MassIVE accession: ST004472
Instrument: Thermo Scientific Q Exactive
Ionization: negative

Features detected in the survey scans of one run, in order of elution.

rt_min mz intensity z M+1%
14.84 390.000 2.2e5 - -
14.84 471.007 2.1e5 - -
14.84 463.011 1.9e5 - -
14.84 507.006 1.6e5 - -
14.84 142.966 1.3e5 - -
14.84 669.978 8.1e4 - -
14.87 594.988 4.4e5 2 56
14.87 362.981 2.8e5 - -
14.87 662.008 2.0e5 - -
14.87 375.178 2.0e5 - -
14.87 813.014 1.9e5 - -
14.87 115.076 1.7e5 - -
14.87 345.221 1.5e5 - -
14.87 135.045 1.2e5 - -
14.87 740.502 9.0e4 - -
14.87 676.991 7.9e4 - -
14.87 427.299 6.7e4 - -
14.89 576.997 3.3e5 - -
14.89 792.482 3.1e5 - -
14.89 751.480 3.0e5 - -
14.89 628.476 2.8e5 - -
14.89 874.484 2.7e5 - -
14.89 155.032 2.1e5 - -
14.89 100.009 2.0e5 - -
14.89 82.002 1.8e5 - -
14.89 647.971 1.8e5 - -
14.89 587.474 1.6e5 - -
14.89 966.956 7.9e4 - -
14.89 426.736 6.9e4 - -
14.91 157.011 2.5e5 - -
14.91 226.027 2.2e5 - -
14.91 140.009 1.9e5 - -
14.94 903.505 4.5e5 - -
14.94 674.537 3.9e5 - -
14.94 534.492 3.4e5 - -
14.94 141.047 3.3e5 - -
14.94 444.984 2.0e5 - -
14.94 621.996 1.8e5 - -
14.94 141.056 1.6e5 - -
14.94 938.970 9.5e4 - -
14.96 851.025 4.5e5 - -
14.96 687.019 4.2e5 - -
14.96 945.008 3.8e5 - -
14.96 494.994 3.0e5 - -
14.96 669.478 2.3e5 - -
14.96 141.235 1.2e5 - -
14.96 810.524 1.0e5 - -
14.96 892.528 9.6e4 - -
14.98 658.975 3.5e5 - -
14.98 919.997 3.3e5 - -
14.98 837.996 2.7e5 - -
14.98 280.978 2.3e5 - -
14.98 715.644 2.1e5 - -
14.98 224.999 1.9e5 - -
14.98 340.989 1.6e5 - -
15.01 908.017 3.4e5 - -
15.01 717.017 2.7e5 - -
15.01 128.004 2.5e5 - -
15.01 691.185 2.4e5 - -
15.01 703.512 2.1e5 - -
15.01 554.489 2.0e5 - -
15.01 961.001 2.0e5 - -
15.01 344.812 1.8e5 - -
15.01 171.139 9.4e4 - -
15.01 505.766 8.0e4 - -
15.01 526.986 7.9e4 - -
15.03 933.026 3.8e5 - -
15.03 619.019 3.8e5 - -
15.03 633.545 3.4e5 - -
15.03 897.495 3.4e5 - -
15.03 673.027 3.2e5 - -
15.03 504.995 3.1e5 - -
15.03 82.003 2.7e5 - -
15.03 305.856 2.2e5 - -
15.03 714.433 2.1e5 - -
15.03 586.997 2.0e5 - -
15.04 662.009 4.4e5 - -
15.04 374.013 1.8e5 - -
15.04 803.960 1.7e5 - -
15.04 915.986 9.9e4 - -
15.04 412.991 9.1e4 - -
15.04 225.994 6.2e4 - -
15.05 974.028 3.1e5 - -
15.06 554.014 3.0e5 - -
15.06 99.037 7.1e4 - -
15.08 553.987 3.1e5 - -
15.08 985.507 3.0e5 - -
15.08 305.854 2.3e5 - -
15.08 621.007 2.2e5 - -
15.08 714.423 1.9e5 - -
15.08 209.999 9.8e4 - -
15.08 920.499 9.8e4 - -
15.08 292.003 6.6e4 - -
15.08 144.024 4.5e5 - -
15.08 563.012 4.4e5 - -
15.08 823.006 3.8e5 - -
15.08 851.025 3.7e5 - -
15.08 944.507 3.4e5 - -
15.08 545.014 8.9e4 - -
15.08 72.072 7.5e4 - -
15.08 469.707 7.5e4 - -
15.09 826.014 3.9e5 - -
15.09 633.536 3.4e5 - -
15.09 867.015 3.1e5 2 59
15.09 744.511 2.8e5 - -
15.09 662.510 1.8e5 - -
15.09 769.523 1.7e5 - -
15.09 880.547 1.7e5 - -
15.10 921.046 3.5e5 - -
15.10 158.939 2.5e5 - -
15.10 388.274 1.9e5 - -
15.10 715.651 1.7e5 - -
15.10 223.916 1.2e5 - -
15.10 318.067 9.1e4 - -
15.10 140.838 8.9e4 - -
15.11 646.017 3.5e5 - -
15.11 781.003 2.6e5 - -
15.11 306.198 2.4e5 - -
15.11 265.016 1.8e5 - -
15.11 155.032 1.8e5 - -
15.11 143.075 1.5e5 - -
15.11 447.034 9.6e4 - -
15.12 140.992 3.9e5 - -
15.13 304.961 2.0e5 - -
15.13 222.981 1.5e5 - -
15.13 224.131 8.7e4 - -
15.13 172.957 8.1e4 - -
15.14 472.036 4.1e5 - -
15.14 632.522 2.9e5 - -
15.14 305.082 2.2e5 - -
15.14 636.018 9.0e4 - -
15.15 810.524 1.9e5 - -
15.15 577.547 1.2e5 - -
15.15 122.033 6.7e4 - -
15.16 963.050 3.5e5 - -
15.16 632.530 3.3e5 - -
15.16 718.045 3.1e5 - -
15.16 851.526 1.9e5 - -
15.16 223.068 5.7e4 - -
15.17 908.518 1.6e5 - -
15.18 974.028 2.5e5 - -
15.18 863.004 2.5e5 - -
15.18 826.515 2.4e5 - -
15.18 919.997 2.2e5 - -
15.18 292.003 7.5e4 - -
15.18 304.945 6.1e4 - -
15.19 785.514 2.5e5 - -
15.19 82.003 2.3e5 - -
15.19 662.510 2.0e5 - -
15.19 387.787 1.7e5 - -
15.19 113.993 1.6e5 - -
15.19 933.529 8.0e4 - -
15.19 305.100 7.6e4 - -
15.20 537.015 4.5e5 - -
15.20 987.009 2.4e5 - -
15.20 209.999 8.9e4 - -
15.20 97.026 8.6e4 - -
15.21 621.007 2.7e5 - -
15.21 833.483 2.3e5 - -
15.21 472.003 2.1e5 - -
15.21 511.025 1.9e5 - -
15.21 701.022 1.9e5 - -
15.21 85.595 1.4e5 - -
15.21 140.008 1.3e5 - -
15.21 845.965 8.4e4 - -
15.21 210.007 5.3e4 - -
15.22 731.011 2.9e5 - -
15.22 673.027 2.8e5 - -
15.22 429.022 2.7e5 - -
15.22 534.492 2.5e5 - -
15.22 471.007 2.3e5 - -
15.22 755.993 2.1e5 - -
15.22 996.986 7.7e4 - -
15.22 526.987 6.9e4 - -
15.22 74.024 6.7e4 - -
15.22 617.499 6.1e4 - -
15.23 649.008 4.1e5 1 11
15.23 792.482 2.3e5 2 60
15.23 967.965 2.2e5 - -
15.23 586.998 1.9e5 - -
15.23 374.005 1.7e5 - -
15.23 813.014 1.7e5 - -
15.23 715.980 1.6e5 - -
15.23 605.016 1.4e5 - -
15.23 729.972 7.5e4 - -
15.23 636.492 6.7e4 - -
15.23 699.502 6.7e4 - -
15.23 592.975 6.6e4 - -
15.23 635.990 2.6e5 - -
15.23 628.476 2.1e5 2 66
15.23 486.006 1.3e5 - -
15.23 444.984 1.2e5 - -
15.23 751.982 5.6e4 - -
15.24 751.480 2.8e5 - -
15.24 616.996 2.7e5 - -
15.24 885.963 2.7e5 - -
15.24 710.479 2.1e5 - -
15.24 513.487 1.9e5 - -
15.24 141.052 1.5e5 - -
15.24 587.475 1.4e5 - -
